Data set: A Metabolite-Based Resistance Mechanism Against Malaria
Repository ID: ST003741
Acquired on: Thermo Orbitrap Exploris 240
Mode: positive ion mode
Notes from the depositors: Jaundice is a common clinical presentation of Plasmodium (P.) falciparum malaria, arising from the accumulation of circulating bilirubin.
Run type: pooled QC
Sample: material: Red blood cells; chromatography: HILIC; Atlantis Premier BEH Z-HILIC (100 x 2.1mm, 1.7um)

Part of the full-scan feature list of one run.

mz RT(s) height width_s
758.3998 885 1.6e5 12
723.3350 885 1.6e5 19
893.7595 885 1.4e5 8
839.9428 885 1.0e5 13
799.6836 885 9.5e4 5
801.5251 885 9.5e4 5
756.4000 885 8.7e4 7
888.5858 885 8.0e4 17
844.0003 886 2.1e5 6
838.1063 886 2.0e5 10
886.4674 886 8.6e4 16
844.8290 887 1.7e5 16
805.5822 887 1.6e5 31
756.3498 887 1.5e5 16
885.5742 887 1.4e5 6
688.4562 887 1.2e5 9
839.6644 887 1.1e5 12
794.2606 887 9.9e4 12
431.1016 888 3.0e5 6
837.3862 888 2.1e5 6
799.8902 888 2.0e5 9
846.9967 888 1.8e5 54
756.4493 888 1.6e5 14
802.4723 888 1.6e5 6
888.4684 888 1.5e5 8
805.6351 888 1.4e5 48
688.5473 888 1.1e5 12
794.3659 888 1.0e5 8
759.0999 888 8.1e4 8
427.0945 889 3.7e5 6
797.6329 889 2.2e5 7
758.0511 889 1.5e5 11
798.4187 889 1.5e5 14
802.4186 889 1.3e5 28
758.3003 889 1.3e5 11
894.3481 889 1.1e5 27
837.1634 889 1.1e5 16
842.5550 890 2.7e5 11
893.4693 890 2.0e5 5
896.4667 890 1.9e5 22
887.2902 890 1.6e5 25
858.4488 890 1.1e5 28
887.8219 890 1.1e5 12
779.7918 890 1.0e5 8
758.0003 890 1.0e5 6
846.4395 890 1.0e5 4
757.9510 890 8.8e4 7
846.3837 890 8.2e4 7
779.3351 890 8.0e4 6
765.4026 890 8.0e4 14
849.7732 890 7.5e4 11
842.3319 891 2.7e5 4
896.7605 891 2.1e5 28
759.1998 891 1.9e5 11
858.3924 891 1.7e5 9
756.5512 891 1.3e5 5
858.1706 891 1.2e5 8
723.1919 891 1.2e5 6
836.9412 891 9.7e4 14
251.1849 891 7.8e4 305
796.5257 891 1.4e5 4
889.1753 891 1.1e5 10
779.6994 891 1.0e5 5
759.8981 891 8.8e4 8
755.1483 891 8.2e4 6
759.4015 892 4.0e5 5
721.2397 892 3.7e5 14
893.7022 892 1.9e5 8
802.1562 892 1.9e5 10
847.1070 892 1.6e5 18
892.4100 892 1.1e5 16
813.2151 892 1.0e5 14
794.1537 892 1.0e5 8
839.2213 892 9.5e4 6
889.0562 892 7.9e4 5
88.5504 892 7.0e4 7
797.5805 893 2.7e5 6
896.3472 893 1.3e5 16
837.8851 893 1.2e5 16
887.8810 893 1.2e5 28
798.8411 893 9.4e4 15
892.3509 893 8.9e4 14
88.5796 893 7.3e4 27
799.5275 894 2.8e5 11
794.6296 894 1.8e5 18
889.2355 894 1.7e5 15
760.0475 894 1.5e5 17
793.9459 894 1.3e5 16
894.2888 894 1.2e5 6
896.8786 894 1.2e5 11
837.0529 894 1.1e5 13
798.1057 895 2.2e5 6
756.7497 895 1.4e5 6
846.5523 895 1.3e5 6
888.8214 895 1.2e5 11
838.3318 895 1.1e5 17
758.5002 895 1.1e5 12
795.4202 895 1.1e5 6
893.8180 896 2.3e5 8
840.8882 896 1.7e5 11
